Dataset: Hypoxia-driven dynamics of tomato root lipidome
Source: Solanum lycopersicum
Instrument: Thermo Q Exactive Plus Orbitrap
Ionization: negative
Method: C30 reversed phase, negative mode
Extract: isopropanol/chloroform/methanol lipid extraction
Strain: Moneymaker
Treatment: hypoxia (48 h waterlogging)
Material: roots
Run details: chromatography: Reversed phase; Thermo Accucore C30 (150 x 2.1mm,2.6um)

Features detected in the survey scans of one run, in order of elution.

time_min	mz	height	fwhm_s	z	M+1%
0.06	209.833	5.2e5	7	-	-
0.06	162.838	1.1e5	7	-	-
0.09	241.913	1.2e5	46	-	-
0.11	190.921	2.6e5	32	-	-
0.11	176.912	1.0e5	10	-	-
0.11	129.935	1.0e5	22	-	-
0.11	102.940	5.7e4	24	-	-
0.14	131.914	4.7e5	39	-	-
0.14	101.940	4.5e5	22	-	-
0.14	213.918	3.9e5	22	-	-
0.14	130.928	3.1e5	10	-	-
0.14	119.923	1.5e5	46	-	-
0.14	102.931	1.5e5	49	-	-
0.14	187.926	1.4e5	26	-	-
0.14	228.853	1.3e5	19	-	-
0.14	119.931	1.3e5	22	-	-
0.14	128.927	1.2e5	10	-	-
0.14	191.919	8.8e4	19	-	-
0.14	116.968	6.7e4	10	-	-
0.14	249.877	5.8e4	5	-	-
0.17	118.925	2.9e5	46	-	-
0.17	213.910	2.3e5	43	1	10
0.17	101.923	2.2e5	32	-	-
0.17	115.959	1.2e5	6	-	-
0.17	115.916	1.0e5	24	-	-
0.17	116.924	9.3e4	33	-	-
0.17	144.978	8.9e4	10	-	-
0.22	259.901	1.9e5	44	-	-
0.22	115.915	1.2e5	36	-	-
0.22	115.879	1.2e5	30	-	-
0.22	144.865	9.7e4	30	-	-
0.22	418.876	6.9e4	17	1	32
0.22	116.886	6.6e4	44	-	-
0.27	293.870	2.3e5	28	-	-
0.27	197.807	1.9e5	6	-	-
0.27	195.810	1.6e5	6	-	-
0.27	199.804	1.2e5	6	-	-
0.36	130.928	2.9e5	28	-	-
0.38	113.023	1.5e5	22	-	-
0.40	199.804	8.8e4	6	-	-
0.43	144.917	8.9e4	20	-	-
0.43	112.980	5.9e4	13	-	-
0.45	115.880	8.0e4	20	-	-
0.45	144.867	6.2e4	17	-	-
0.52	112.998	6.1e4	15	-	-
0.52	335.912	5.1e4	28	-	-
0.57	230.956	5.8e4	27	-	-
0.61	160.934	2.1e5	41	-	-
0.67	159.938	6.1e4	33	-	-
0.74	332.827	5.9e4	33	-	-
0.75	342.855	1.4e5	43	-	-
0.78	341.857	1.4e5	32	-	-
0.80	112.997	1.9e5	12	-	-
0.80	128.034	1.4e5	8	-	-
0.80	294.179	1.2e5	4	-	-
0.80	233.103	1.1e5	4	-	-
0.80	126.018	1.1e5	4	-	-
0.80	229.144	1.0e5	5	-	-
0.80	255.822	9.6e4	6	-	-
0.80	119.034	8.1e4	4	-	-
0.83	137.891	5.2e5	8	-	-
0.83	100.925	4.8e5	15	-	-
0.83	165.893	3.3e5	5	-	-
0.83	261.914	2.0e5	13	-	-
0.83	117.924	1.8e5	40	-	-
0.85	332.992	4.1e5	14	-	-
0.85	393.050	3.2e5	14	-	-
0.85	365.018	3.1e5	8	-	-
0.85	268.031	2.5e5	8	-	-
0.85	183.897	1.5e5	14	-	-
0.85	669.246	1.4e5	8	-	-
0.85	165.836	1.4e5	8	-	-
0.85	260.916	1.3e5	10	-	-
0.85	163.839	1.3e5	10	-	-
0.85	173.868	1.1e5	8	-	-
0.88	437.158	4.6e5	8	-	-
0.88	236.845	4.5e5	6	-	-
0.88	296.890	4.5e5	6	-	-
0.88	145.013	4.5e5	13	-	-
0.88	325.093	4.2e5	10	-	-
0.88	162.911	3.8e5	6	-	-
0.88	159.029	3.5e5	16	-	-
0.88	213.963	3.3e5	10	-	-
0.88	127.036	3.3e5	10	-	-
0.88	348.896	3.3e5	6	-	-
0.88	250.057	3.2e5	10	-	-
0.88	335.099	3.0e5	8	-	-
0.88	132.867	2.9e5	10	-	-
0.88	242.025	2.7e5	6	-	-
0.88	364.096	2.7e5	6	-	-
0.88	225.061	2.6e5	14	-	-
0.88	474.177	2.5e5	14	-	-
0.88	272.877	2.4e5	6	-	-
0.88	115.002	2.3e5	21	-	-
0.88	350.051	2.3e5	6	-	-
0.88	255.028	2.3e5	8	-	-
0.88	188.915	2.1e5	6	-	-
0.88	262.848	2.1e5	6	-	-
0.88	228.993	2.1e5	11	-	-
0.88	357.122	2.1e5	6	-	-
